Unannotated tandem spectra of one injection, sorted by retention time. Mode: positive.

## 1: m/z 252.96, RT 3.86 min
[
{46.14, 18},
{55.98, 20},
{71.52, 21},
{98.96, 18},
{163.05, 20},
{165.82, 17},
{178.23, 18},
{179.93, 23},
{194.01, 19},
{198.93, 69},
{199.93, 20},
{203.94, 18},
{216.94, 42},
{234.95, 100},
{234.99, 20},
{248.19, 18},
{248.95, 21},
{252.96, 27}
]

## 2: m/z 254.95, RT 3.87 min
[
{80.88, 26},
{88.14, 27},
{103.10, 26},
{141.97, 26},
{158.93, 33},
{169.02, 26},
{176.89, 26},
{179.53, 32},
{184.56, 26},
{198.92, 71},
{198.96, 28},
{203.92, 32},
{217.96, 29},
{230.93, 30},
{234.95, 100},
{235.93, 37},
{235.96, 30},
{252.96, 60}
]

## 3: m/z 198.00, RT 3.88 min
[
{47.56, 15},
{52.94, 18},
{62.43, 15},
{84.64, 15},
{93.30, 15},
{108.39, 18},
{116.94, 16},
{120.95, 50},
{122.95, 30},
{125.97, 15},
{132.22, 15},
{138.95, 39},
{140.96, 58},
{150.95, 15},
{156.97, 69},
{158.97, 54},
{174.98, 100},
{176.98, 58}
]

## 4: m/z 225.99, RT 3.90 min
[
{79.18, 36},
{105.96, 38},
{122.97, 53},
{138.96, 59},
{148.02, 42},
{149.93, 57},
{151.00, 37},
{152.95, 55},
{154.75, 37},
{156.98, 41},
{168.91, 53},
{170.96, 100},
{174.99, 67},
{181.07, 55},
{183.98, 48},
{184.97, 88},
{185.97, 40},
{202.96, 64}
]

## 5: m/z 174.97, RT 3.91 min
[
{55.18, 19},
{86.08, 19},
{97.96, 19},
{107.94, 18},
{116.97, 18},
{118.43, 20},
{120.95, 17},
{121.92, 17},
{121.94, 22},
{122.95, 17},
{133.98, 40},
{138.96, 60},
{142.98, 19},
{152.95, 17},
{153.97, 22},
{156.96, 100},
{174.97, 90},
{175.00, 19}
]

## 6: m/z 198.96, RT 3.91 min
[
{104.05, 22},
{116.93, 19},
{122.95, 60},
{138.92, 19},
{138.96, 41},
{140.93, 19},
{140.96, 57},
{144.92, 19},
{152.53, 22},
{156.97, 50},
{158.97, 50},
{162.94, 22},
{169.51, 22},
{174.98, 100},
{175.01, 18},
{176.09, 25},
{176.98, 80},
{178.98, 19}
]

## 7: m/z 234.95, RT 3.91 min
[
{97.99, 50},
{104.15, 53},
{107.38, 46},
{130.06, 37},
{156.97, 51},
{167.92, 49},
{168.92, 37},
{172.89, 51},
{172.91, 55},
{182.91, 38},
{191.95, 59},
{193.06, 64},
{198.93, 100},
{199.92, 44},
{203.94, 42},
{209.96, 42},
{216.93, 75},
{234.95, 88}
]

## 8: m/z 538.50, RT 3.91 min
[
{292.48, 38},
{302.46, 31},
{312.93, 31},
{321.46, 36},
{330.46, 40},
{339.48, 100},
{341.95, 35},
{350.98, 32},
{368.84, 34},
{395.49, 38},
{395.99, 32},
{411.36, 31},
{444.10, 31},
{446.83, 36},
{449.95, 33},
{451.95, 39},
{454.93, 47},
{486.88, 31}
]

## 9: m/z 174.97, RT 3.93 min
[
{54.15, 36},
{97.00, 34},
{105.07, 40},
{112.43, 41},
{115.97, 33},
{120.93, 35},
{133.98, 80},
{134.94, 85},
{138.95, 100},
{138.97, 59},
{139.95, 38},
{142.98, 70},
{146.45, 32},
{153.97, 32},
{156.96, 72},
{158.98, 39},
{163.04, 34},
{174.97, 100}
]

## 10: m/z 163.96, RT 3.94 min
[
{68.40, 26},
{88.96, 41},
{105.03, 23},
{106.97, 74},
{116.47, 37},
{116.98, 46},
{124.97, 27},
{133.98, 68},
{134.19, 11},
{134.66, 9},
{134.98, 39},
{134.99, 30},
{139.96, 32},
{142.98, 100},
{152.95, 26},
{154.98, 38},
{156.97, 39},
{163.96, 39}
]

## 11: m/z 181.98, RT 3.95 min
[
{97.97, 55},
{115.97, 50},
{119.02, 53},
{120.95, 43},
{124.09, 56},
{124.98, 95},
{130.96, 45},
{133.98, 46},
{134.98, 51},
{136.94, 44},
{136.96, 45},
{140.95, 46},
{142.99, 100},
{152.72, 46},
{154.96, 50},
{156.48, 54},
{158.97, 58},
{174.98, 53}
]

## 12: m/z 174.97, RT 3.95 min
[
{99.85, 25},
{103.00, 27},
{120.98, 24},
{124.97, 25},
{126.89, 24},
{133.98, 27},
{134.94, 24},
{134.99, 33},
{135.74, 27},
{138.95, 79},
{150.95, 29},
{153.96, 24},
{155.89, 29},
{156.97, 90},
{170.97, 27},
{173.00, 31},
{174.97, 100},
{174.99, 30}
]

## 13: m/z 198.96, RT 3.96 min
[
{49.78, 26},
{57.97, 22},
{96.62, 26},
{120.96, 26},
{122.95, 22},
{134.94, 24},
{138.96, 66},
{139.96, 28},
{150.95, 24},
{156.97, 52},
{158.97, 67},
{168.93, 23},
{174.98, 100},
{175.97, 22},
{176.98, 80},
{177.98, 23},
{194.91, 21},
{194.99, 22}
]

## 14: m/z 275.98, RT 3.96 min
[
{84.96, 42},
{134.94, 54},
{141.99, 34},
{153.96, 32},
{169.96, 33},
{169.98, 32},
{170.96, 34},
{180.92, 36},
{184.31, 35},
{198.94, 67},
{204.94, 41},
{212.01, 34},
{215.44, 43},
{223.93, 32},
{232.08, 46},
{234.95, 100},
{236.95, 34},
{243.41, 32}
]

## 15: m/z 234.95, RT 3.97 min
[
{55.06, 37},
{113.77, 35},
{120.08, 33},
{120.95, 30},
{135.04, 35},
{150.91, 34},
{152.94, 31},
{168.92, 44},
{172.87, 41},
{180.93, 49},
{186.94, 30},
{198.92, 78},
{200.93, 53},
{213.99, 32},
{216.93, 31},
{217.92, 35},
{234.85, 36},
{234.95, 100}
]

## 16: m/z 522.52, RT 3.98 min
[
{89.14, 56},
{133.00, 60},
{149.95, 62},
{175.99, 86},
{211.91, 59},
{220.96, 65},
{226.47, 62},
{247.92, 74},
{249.91, 59},
{312.46, 97},
{322.89, 64},
{342.95, 56},
{348.49, 94},
{350.88, 55},
{385.48, 54},
{404.49, 70},
{413.91, 59},
{453.94, 100}
]

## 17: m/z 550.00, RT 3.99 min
[
{81.50, 44},
{133.98, 64},
{134.97, 44},
{185.96, 45},
{203.96, 52},
{212.17, 52},
{368.46, 60},
{386.48, 52},
{387.24, 45},
{395.49, 68},
{395.99, 54},
{407.19, 58},
{411.94, 60},
{412.13, 51},
{424.49, 52},
{454.94, 52},
{458.88, 100},
{543.90, 47}
]

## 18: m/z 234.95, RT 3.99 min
[
{75.32, 49},
{86.59, 47},
{99.01, 47},
{134.94, 58},
{135.95, 62},
{165.87, 48},
{168.92, 57},
{170.98, 65},
{174.99, 63},
{180.92, 54},
{191.94, 60},
{200.93, 62},
{209.94, 57},
{216.94, 63},
{217.98, 49},
{218.94, 68},
{223.93, 54},
{234.95, 100}
]

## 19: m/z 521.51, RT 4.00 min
[
{95.01, 85},
{175.99, 82},
{190.44, 96},
{250.92, 85},
{277.92, 76},
{282.48, 60},
{312.46, 60},
{317.95, 82},
{321.92, 69},
{376.47, 100},
{401.77, 61},
{404.50, 68},
{428.84, 64},
{433.94, 83},
{451.96, 75},
{452.82, 66},
{453.95, 94},
{454.92, 81}
]

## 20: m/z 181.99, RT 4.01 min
[
{63.33, 23},
{100.96, 25},
{104.95, 25},
{106.97, 45},
{116.02, 35},
{117.93, 29},
{120.95, 34},
{121.02, 27},
{127.75, 35},
{133.89, 27},
{133.98, 100},
{134.03, 30},
{134.94, 35},
{138.96, 34},
{152.95, 23},
{163.97, 37},
{174.97, 38},
{174.99, 25}
]

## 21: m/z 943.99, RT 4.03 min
[
{150.97, 26},
{312.46, 32},
{361.91, 29},
{395.48, 25},
{433.93, 23},
{442.51, 31},
{498.50, 20},
{509.51, 28},
{566.04, 22},
{572.76, 24},
{677.26, 23},
{711.73, 28},
{817.68, 22},
{830.70, 32},
{841.69, 23},
{902.00, 30},
{903.12, 22},
{943.99, 100}
]

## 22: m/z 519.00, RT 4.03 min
[
{95.01, 73},
{136.08, 53},
{150.99, 51},
{173.99, 42},
{193.05, 51},
{208.97, 43},
{246.44, 42},
{247.94, 43},
{292.47, 52},
{302.41, 43},
{312.45, 100},
{330.47, 64},
{339.03, 45},
{339.47, 91},
{368.46, 60},
{386.48, 81},
{413.93, 51},
{459.77, 50}
]

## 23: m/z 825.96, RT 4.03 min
[
{69.46, 24},
{173.19, 16},
{245.90, 16},
{250.91, 17},
{308.92, 23},
{335.90, 14},
{375.92, 16},
{376.92, 16},
{378.90, 18},
{427.91, 17},
{469.93, 18},
{574.84, 20},
{581.93, 15},
{583.93, 15},
{652.31, 15},
{687.22, 16},
{693.98, 26},
{825.96, 100}
]

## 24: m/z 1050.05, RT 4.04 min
[
{73.95, 11},
{99.35, 17},
{119.53, 19},
{129.05, 100},
{132.90, 19},
{645.52, 15},
{737.64, 19},
{790.00, 10},
{815.13, 13},
{834.11, 14},
{850.57, 18},
{876.07, 16},
{890.64, 16},
{912.60, 15},
{926.93, 13},
{1005.94, 19},
{1005.98, 13},
{1006.96, 15}
]

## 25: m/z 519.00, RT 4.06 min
[
{146.02, 71},
{147.91, 67},
{150.97, 100},
{256.98, 74},
{266.92, 69},
{287.19, 69},
{309.89, 82},
{321.93, 77},
{329.46, 67},
{339.94, 72},
{348.50, 87},
{368.46, 72},
{387.13, 76},
{395.48, 96},
{401.32, 72},
{422.81, 77},
{453.94, 92},
{454.94, 100}
]

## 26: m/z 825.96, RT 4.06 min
[
{100.38, 18},
{180.93, 20},
{265.91, 19},
{281.91, 19},
{335.89, 24},
{337.90, 19},
{358.90, 18},
{470.91, 18},
{495.03, 31},
{514.79, 25},
{515.94, 18},
{553.93, 17},
{582.96, 29},
{584.92, 18},
{630.07, 19},
{693.95, 22},
{804.31, 17},
{825.96, 100}
]

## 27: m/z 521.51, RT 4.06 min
[
{122.67, 56},
{127.94, 65},
{238.95, 100},
{256.96, 54},
{276.95, 56},
{339.48, 55},
{348.99, 66},
{368.47, 57},
{376.49, 53},
{377.48, 53},
{377.88, 63},
{395.52, 54},
{404.49, 53},
{431.96, 55},
{433.94, 99},
{453.93, 75},
{505.28, 54},
{507.92, 55}
]

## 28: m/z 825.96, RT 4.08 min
[
{210.92, 15},
{244.89, 11},
{252.94, 12},
{263.91, 12},
{309.89, 13},
{327.98, 10},
{343.28, 12},
{449.88, 11},
{469.92, 11},
{581.94, 28},
{583.93, 20},
{584.95, 11},
{673.51, 18},
{693.94, 13},
{695.94, 18},
{791.56, 12},
{822.51, 12},
{825.96, 100}
]

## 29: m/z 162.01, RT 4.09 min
[
{58.33, 51},
{64.75, 42},
{98.30, 13},
{99.30, 16},
{115.96, 19},
{116.93, 47},
{124.97, 66},
{127.94, 53},
{129.44, 47},
{133.98, 100},
{134.67, 17},
{134.95, 48},
{134.97, 64},
{142.99, 71},
{143.98, 59},
{152.95, 36},
{154.96, 58},
{156.98, 49}
]

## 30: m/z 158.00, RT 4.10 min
[
{52.98, 38},
{53.55, 42},
{88.95, 46},
{88.99, 46},
{89.45, 45},
{97.96, 52},
{106.97, 47},
{106.99, 44},
{115.97, 36},
{122.97, 38},
{124.97, 79},
{133.87, 44},
{133.98, 100},
{134.94, 37},
{142.98, 36},
{143.48, 48},
{143.99, 42},
{152.95, 36}
]

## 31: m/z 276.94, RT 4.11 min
[
{70.95, 52},
{74.83, 36},
{102.51, 45},
{114.96, 40},
{121.02, 36},
{139.76, 41},
{149.03, 37},
{151.96, 40},
{169.97, 34},
{180.09, 39},
{185.13, 44},
{192.99, 37},
{198.93, 63},
{210.46, 56},
{230.94, 41},
{234.95, 100},
{237.21, 37},
{264.92, 38}
]

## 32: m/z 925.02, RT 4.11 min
[
{247.93, 5},
{250.91, 2},
{321.93, 2},
{339.94, 2},
{341.93, 2},
{433.95, 2},
{453.95, 3},
{454.93, 2},
{565.96, 7},
{677.97, 7},
{678.98, 3},
{789.99, 12},
{790.99, 3},
{922.01, 100},
{922.15, 3},
{923.01, 32}
]

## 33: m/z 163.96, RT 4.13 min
[
{88.95, 46},
{101.95, 38},
{106.83, 32},
{110.09, 28},
{113.87, 39},
{115.97, 78},
{118.94, 36},
{120.94, 48},
{124.98, 84},
{133.98, 100},
{134.48, 46},
{134.95, 41},
{134.98, 37},
{138.96, 37},
{142.99, 45},
{143.48, 44},
{147.21, 51},
{154.96, 52}
]

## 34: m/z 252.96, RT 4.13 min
[
{132.64, 22},
{140.92, 21},
{156.68, 22},
{180.92, 22},
{194.91, 24},
{198.93, 48},
{199.91, 23},
{202.93, 25},
{202.97, 22},
{216.95, 71},
{217.94, 32},
{233.43, 21},
{234.95, 100},
{234.98, 23},
{235.96, 25},
{239.14, 23},
{250.85, 22},
{252.96, 47}
]

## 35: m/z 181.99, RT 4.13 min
[
{89.57, 47},
{97.96, 75},
{116.93, 44},
{117.94, 43},
{124.97, 50},
{130.99, 45},
{131.98, 49},
{133.98, 45},
{134.48, 47},
{134.95, 48},
{142.98, 100},
{148.95, 48},
{152.95, 75},
{154.96, 64},
{156.97, 47},
{159.97, 43},
{173.47, 45},
{174.98, 54}
]

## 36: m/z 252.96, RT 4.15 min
[
{45.84, 20},
{138.97, 17},
{145.49, 19},
{168.92, 17},
{173.94, 18},
{173.96, 17},
{174.84, 17},
{174.98, 21},
{179.52, 17},
{198.92, 51},
{205.89, 18},
{216.94, 34},
{217.94, 18},
{218.94, 18},
{234.95, 100},
{234.98, 20},
{236.95, 38},
{252.95, 43}
]

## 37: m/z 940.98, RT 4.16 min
[
{226.47, 49},
{312.46, 54},
{320.46, 52},
{339.50, 67},
{382.83, 75},
{390.87, 58},
{395.48, 56},
{442.49, 51},
{451.49, 100},
{480.48, 68},
{516.57, 55},
{641.53, 56},
{657.99, 49},
{661.30, 50},
{675.03, 68},
{735.07, 52},
{736.39, 57},
{891.86, 52}
]

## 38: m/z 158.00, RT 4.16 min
[
{80.51, 35},
{86.56, 29},
{88.95, 37},
{97.96, 39},
{101.95, 28},
{106.96, 63},
{115.97, 40},
{118.24, 20},
{121.44, 25},
{133.98, 85},
{134.82, 34},
{134.94, 44},
{136.67, 28},
{138.96, 34},
{142.99, 100},
{143.48, 44},
{145.68, 16},
{147.68, 31}
]

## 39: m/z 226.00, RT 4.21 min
[
{83.89, 77},
{102.59, 58},
{116.93, 43},
{121.64, 52},
{134.95, 79},
{138.96, 45},
{151.01, 41},
{156.99, 43},
{156.99, 38},
{162.01, 45},
{173.03, 49},
{174.98, 53},
{184.97, 100},
{186.92, 56},
{200.95, 47},
{206.00, 63},
{210.99, 45},
{223.05, 38}
]

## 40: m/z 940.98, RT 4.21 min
[
{228.03, 100},
{339.48, 68},
{400.84, 62},
{404.49, 56},
{413.92, 71},
{424.47, 71},
{442.49, 89},
{442.99, 57},
{451.52, 75},
{498.50, 89},
{507.51, 65},
{580.24, 59},
{601.93, 70},
{609.86, 73},
{678.96, 67},
{689.81, 81},
{754.05, 63},
{902.01, 57}
]

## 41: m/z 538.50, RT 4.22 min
[
{130.80, 31},
{173.00, 30},
{175.99, 30},
{184.00, 35},
{223.89, 38},
{250.92, 41},
{262.96, 32},
{312.46, 30},
{330.96, 32},
{339.47, 50},
{395.48, 100},
{412.94, 30},
{421.96, 30},
{424.47, 49},
{433.93, 41},
{451.95, 35},
{454.94, 39},
{489.48, 31}
]

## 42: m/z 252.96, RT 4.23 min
[
{51.09, 31},
{135.73, 33},
{138.96, 28},
{169.92, 27},
{178.93, 28},
{180.91, 31},
{192.94, 32},
{194.21, 38},
{198.93, 48},
{208.93, 44},
{209.44, 39},
{212.93, 36},
{214.95, 30},
{216.94, 100},
{216.97, 28},
{234.95, 94},
{236.94, 31},
{252.95, 78}
]

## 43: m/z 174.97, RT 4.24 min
[
{61.49, 26},
{81.10, 24},
{97.99, 25},
{100.96, 23},
{109.24, 25},
{115.97, 24},
{122.96, 31},
{133.98, 27},
{134.94, 43},
{138.96, 38},
{140.96, 34},
{142.99, 39},
{156.97, 44},
{157.96, 22},
{158.98, 37},
{165.48, 23},
{170.96, 24},
{174.97, 100}
]

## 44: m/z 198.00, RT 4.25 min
[
{51.89, 35},
{104.53, 29},
{116.93, 36},
{120.70, 28},
{120.95, 45},
{123.95, 26},
{138.96, 100},
{140.96, 47},
{141.94, 25},
{152.96, 47},
{156.97, 32},
{158.01, 26},
{158.97, 40},
{161.95, 28},
{163.48, 30},
{174.98, 28},
{176.98, 58},
{177.01, 25}
]

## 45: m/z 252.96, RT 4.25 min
[
{112.65, 19},
{120.95, 16},
{134.94, 14},
{167.92, 14},
{168.92, 16},
{171.03, 14},
{173.03, 14},
{180.94, 15},
{184.94, 17},
{189.99, 14},
{193.04, 14},
{194.91, 18},
{198.93, 30},
{216.94, 68},
{216.97, 14},
{234.95, 100},
{235.95, 16},
{252.96, 26}
]

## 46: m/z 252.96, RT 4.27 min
[
{51.87, 17},
{57.28, 21},
{81.10, 18},
{81.69, 19},
{97.96, 20},
{114.53, 18},
{132.33, 21},
{180.92, 27},
{191.94, 19},
{198.92, 20},
{198.93, 32},
{208.93, 18},
{216.93, 46},
{232.94, 19},
{234.95, 100},
{236.95, 33},
{252.95, 32},
{252.99, 21}
]

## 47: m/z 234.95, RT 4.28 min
[
{102.14, 46},
{105.03, 44},
{116.93, 41},
{120.95, 41},
{128.46, 60},
{130.63, 45},
{132.91, 51},
{133.87, 52},
{165.06, 44},
{166.13, 52},
{168.93, 44},
{170.96, 42},
{171.97, 59},
{173.93, 44},
{175.94, 46},
{178.92, 42},
{216.94, 100},
{234.95, 74}
]

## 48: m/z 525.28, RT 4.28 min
[
{111.34, 29},
{126.19, 21},
{188.99, 30},
{211.94, 27},
{236.96, 24},
{250.92, 26},
{303.96, 24},
{307.08, 32},
{313.47, 24},
{317.98, 22},
{339.47, 32},
{342.91, 23},
{343.96, 24},
{350.87, 24},
{404.49, 28},
{442.81, 22},
{492.39, 25},
{525.29, 100}
]

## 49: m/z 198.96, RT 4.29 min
[
{105.38, 18},
{116.94, 27},
{118.93, 20},
{120.95, 71},
{122.95, 18},
{124.98, 20},
{134.94, 50},
{138.96, 40},
{140.96, 27},
{144.30, 18},
{145.00, 20},
{150.96, 18},
{155.01, 20},
{156.96, 100},
{158.97, 51},
{159.77, 21},
{174.98, 93},
{176.98, 52}
]

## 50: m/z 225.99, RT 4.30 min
[
{53.57, 44},
{54.27, 42},
{60.86, 44},
{88.18, 53},
{97.97, 43},
{119.94, 39},
{120.95, 42},
{127.06, 44},
{138.97, 70},
{152.95, 43},
{156.98, 40},
{161.09, 46},
{166.94, 55},
{174.99, 90},
{176.99, 44},
{184.97, 100},
{204.95, 50},
{219.87, 39}
]

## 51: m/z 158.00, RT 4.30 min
[
{97.96, 67},
{97.98, 44},
{99.59, 16},
{115.97, 43},
{116.93, 39},
{117.73, 19},
{121.96, 52},
{123.91, 29},
{124.97, 43},
{133.98, 100},
{134.94, 32},
{134.98, 50},
{136.93, 40},
{138.98, 20},
{142.98, 52},
{158.04, 51}
]

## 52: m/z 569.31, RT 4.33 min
[
{128.08, 29},
{128.99, 31},
{155.90, 28},
{174.98, 28},
{183.15, 33},
{187.03, 26},
{254.86, 26},
{339.13, 28},
{345.46, 24},
{366.67, 33},
{377.48, 32},
{422.56, 26},
{477.80, 27},
{484.26, 24},
{513.11, 28},
{529.31, 26},
{532.82, 26},
{569.31, 100}
]

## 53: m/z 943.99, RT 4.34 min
[
{302.46, 24},
{348.48, 29},
{355.18, 20},
{370.16, 23},
{424.47, 23},
{480.49, 22},
{498.99, 22},
{545.95, 19},
{576.93, 21},
{725.17, 17},
{771.87, 17},
{777.74, 19},
{788.47, 26},
{789.99, 17},
{932.44, 20},
{943.91, 19},
{943.99, 100},
{944.18, 16}
]

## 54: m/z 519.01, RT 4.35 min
[
{135.99, 45},
{168.98, 61},
{187.00, 47},
{250.91, 50},
{282.47, 47},
{283.47, 53},
{292.48, 88},
{330.48, 54},
{337.10, 50},
{339.47, 100},
{340.47, 50},
{342.91, 48},
{348.00, 48},
{348.48, 49},
{395.49, 64},
{451.49, 66},
{453.95, 54},
{474.02, 50}
]

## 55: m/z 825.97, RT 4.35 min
[
{265.90, 15},
{321.09, 17},
{337.91, 17},
{366.45, 23},
{444.50, 16},
{469.92, 15},
{470.90, 17},
{554.09, 22},
{561.94, 19},
{581.94, 21},
{582.88, 15},
{583.92, 17},
{625.24, 22},
{679.83, 18},
{684.72, 16},
{695.94, 17},
{780.64, 19},
{825.97, 100}
]

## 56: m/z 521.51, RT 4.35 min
[
{55.10, 65},
{161.04, 67},
{176.00, 61},
{238.95, 67},
{247.92, 100},
{249.10, 69},
{250.91, 100},
{256.50, 72},
{292.47, 61},
{303.96, 68},
{321.96, 85},
{330.47, 72},
{360.92, 73},
{368.46, 60},
{395.47, 74},
{404.48, 62},
{453.96, 80},
{499.34, 64}
]

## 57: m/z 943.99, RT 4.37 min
[
{64.88, 33},
{177.11, 55},
{182.68, 55},
{281.65, 33},
{317.48, 39},
{420.53, 56},
{442.49, 62},
{451.49, 42},
{507.99, 43},
{677.96, 70},
{743.94, 38},
{785.41, 34},
{902.00, 41},
{922.02, 39},
{924.44, 32},
{943.98, 100},
{944.12, 36},
{944.16, 30}
]

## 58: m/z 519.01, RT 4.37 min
[
{95.01, 84},
{147.95, 74},
{150.96, 73},
{153.95, 73},
{194.97, 70},
{226.46, 70},
{245.94, 91},
{302.46, 90},
{303.82, 70},
{312.45, 76},
{329.47, 87},
{330.47, 73},
{330.63, 70},
{348.48, 70},
{368.46, 100},
{434.00, 81},
{438.33, 74},
{451.98, 74}
]

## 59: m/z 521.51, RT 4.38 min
[
{144.07, 71},
{194.95, 69},
{206.99, 70},
{229.92, 60},
{235.90, 60},
{250.92, 58},
{254.97, 67},
{320.96, 67},
{321.47, 64},
{321.93, 88},
{342.98, 55},
{368.47, 55},
{374.48, 62},
{384.30, 67},
{413.95, 56},
{425.84, 66},
{454.93, 100},
{474.83, 58}
]

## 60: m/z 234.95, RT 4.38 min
[
{65.71, 32},
{83.93, 33},
{101.69, 29},
{111.76, 28},
{132.91, 26},
{147.00, 29},
{156.98, 37},
{165.93, 27},
{168.93, 54},
{177.91, 28},
{180.93, 27},
{184.97, 37},
{193.94, 27},
{198.93, 69},
{200.95, 30},
{216.94, 86},
{220.93, 27},
{234.95, 100}
]

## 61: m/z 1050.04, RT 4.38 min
[
{55.94, 32},
{70.76, 34},
{125.32, 29},
{129.02, 23},
{129.06, 100},
{130.05, 30},
{130.16, 36},
{214.77, 25},
{255.12, 30},
{432.78, 43},
{461.04, 23},
{905.07, 29},
{909.73, 24},
{920.86, 28},
{943.99, 55},
{946.20, 24},
{1006.10, 32},
{1009.97, 24}
]

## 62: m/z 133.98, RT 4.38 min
[
{50.10, 5},
{106.07, 49},
{106.96, 53},
{115.98, 51},
{116.93, 53},
{120.08, 48},
{122.99, 55},
{123.96, 56},
{124.98, 79},
{133.98, 100}
]

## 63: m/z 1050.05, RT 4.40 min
[
{60.98, 15},
{83.62, 14},
{129.05, 100},
{135.06, 17},
{214.07, 15},
{242.11, 20},
{412.55, 20},
{559.93, 19},
{653.65, 17},
{790.06, 15},
{869.59, 16},
{871.65, 18},
{887.58, 24},
{943.99, 27},
{944.99, 17},
{970.66, 18},
{1005.92, 15},
{1026.01, 20}
]

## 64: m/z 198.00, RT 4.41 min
[
{51.41, 25},
{55.40, 24},
{60.60, 27},
{120.96, 43},
{130.69, 25},
{135.94, 24},
{138.96, 46},
{142.35, 27},
{142.50, 30},
{152.97, 40},
{156.97, 82},
{158.97, 29},
{168.93, 26},
{172.09, 27},
{174.98, 100},
{176.98, 41},
{182.97, 33},
{192.99, 25}
]

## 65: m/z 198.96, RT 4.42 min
[
{71.63, 16},
{72.39, 14},
{97.41, 15},
{117.00, 16},
{120.95, 45},
{122.95, 21},
{134.97, 17},
{136.51, 16},
{138.96, 34},
{140.96, 47},
{152.57, 15},
{156.96, 38},
{157.96, 21},
{158.97, 27},
{169.93, 16},
{174.98, 100},
{176.98, 56},
{178.99, 16}
]

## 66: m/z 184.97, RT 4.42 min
[
{54.07, 25},
{57.35, 20},
{74.39, 23},
{106.97, 26},
{108.96, 26},
{121.96, 23},
{124.97, 23},
{125.47, 22},
{133.98, 100},
{134.94, 20},
{134.98, 42},
{142.98, 27},
{143.98, 29},
{152.96, 21},
{174.98, 21},
{175.00, 20},
{175.97, 24},
{176.98, 24}
]

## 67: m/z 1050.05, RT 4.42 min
[
{45.00, 18},
{95.11, 22},
{128.06, 17},
{128.80, 18},
{129.05, 100},
{476.90, 28},
{532.79, 27},
{544.33, 18},
{595.74, 25},
{623.29, 14},
{637.90, 14},
{773.65, 19},
{861.35, 14},
{888.80, 18},
{922.01, 14},
{943.97, 19},
{945.03, 18},
{1047.62, 17}
]

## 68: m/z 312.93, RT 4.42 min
[
{116.94, 31},
{127.17, 29},
{134.94, 34},
{137.76, 48},
{174.90, 37},
{215.89, 46},
{217.00, 38},
{218.60, 44},
{232.98, 30},
{246.90, 30},
{248.91, 33},
{258.92, 30},
{266.95, 31},
{270.93, 39},
{271.43, 36},
{276.91, 88},
{294.92, 100},
{296.86, 40}
]

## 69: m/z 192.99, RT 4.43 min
[
{47.83, 33},
{75.50, 30},
{116.94, 100},
{130.93, 36},
{134.95, 74},
{138.95, 56},
{152.95, 49},
{158.97, 35},
{163.04, 49},
{170.96, 31},
{176.84, 36},
{186.93, 47},
{187.04, 60}
]

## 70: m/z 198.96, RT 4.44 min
[
{74.84, 19},
{93.72, 21},
{120.72, 18},
{120.95, 57},
{122.95, 20},
{138.96, 77},
{140.96, 20},
{154.46, 18},
{156.97, 82},
{157.97, 18},
{157.99, 24},
{158.97, 42},
{163.97, 18},
{171.97, 20},
{174.98, 49},
{175.97, 35},
{176.98, 100},
{194.99, 31}
]

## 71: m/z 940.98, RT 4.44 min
[
{386.45, 82},
{395.48, 60},
{396.50, 76},
{424.47, 63},
{424.97, 90},
{462.96, 60},
{498.49, 73},
{499.98, 98},
{508.12, 69},
{553.01, 100},
{605.74, 65},
{657.95, 71},
{691.64, 63},
{691.71, 63},
{716.24, 85},
{810.92, 71},
{832.06, 84},
{864.54, 89}
]

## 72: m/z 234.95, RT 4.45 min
[
{66.53, 29},
{119.07, 30},
{146.48, 25},
{150.91, 40},
{156.92, 26},
{161.96, 25},
{173.93, 27},
{176.98, 26},
{182.93, 32},
{190.97, 29},
{194.92, 26},
{198.96, 24},
{200.91, 24},
{200.95, 24},
{201.04, 25},
{216.94, 61},
{234.95, 100},
{235.30, 24}
]

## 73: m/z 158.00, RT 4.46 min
[
{85.53, 35},
{88.96, 36},
{100.95, 24},
{101.26, 14},
{108.20, 31},
{115.97, 40},
{116.94, 26},
{120.03, 16},
{122.96, 18},
{124.98, 37},
{128.96, 26},
{133.98, 100},
{134.48, 29},
{134.52, 17},
{134.95, 48},
{139.95, 17},
{142.98, 60},
{152.95, 48}
]

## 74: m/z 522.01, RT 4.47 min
[
{155.00, 44},
{168.99, 52},
{170.98, 52},
{247.93, 63},
{250.91, 64},
{256.96, 49},
{290.92, 45},
{312.93, 44},
{321.17, 58},
{330.46, 51},
{339.48, 73},
{341.93, 46},
{348.48, 66},
{392.91, 54},
{404.50, 47},
{453.94, 100},
{454.94, 72},
{462.97, 45}
]

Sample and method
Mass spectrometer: maXis
Run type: blank
Dataset: ICBG Stuffs Upload
Accession: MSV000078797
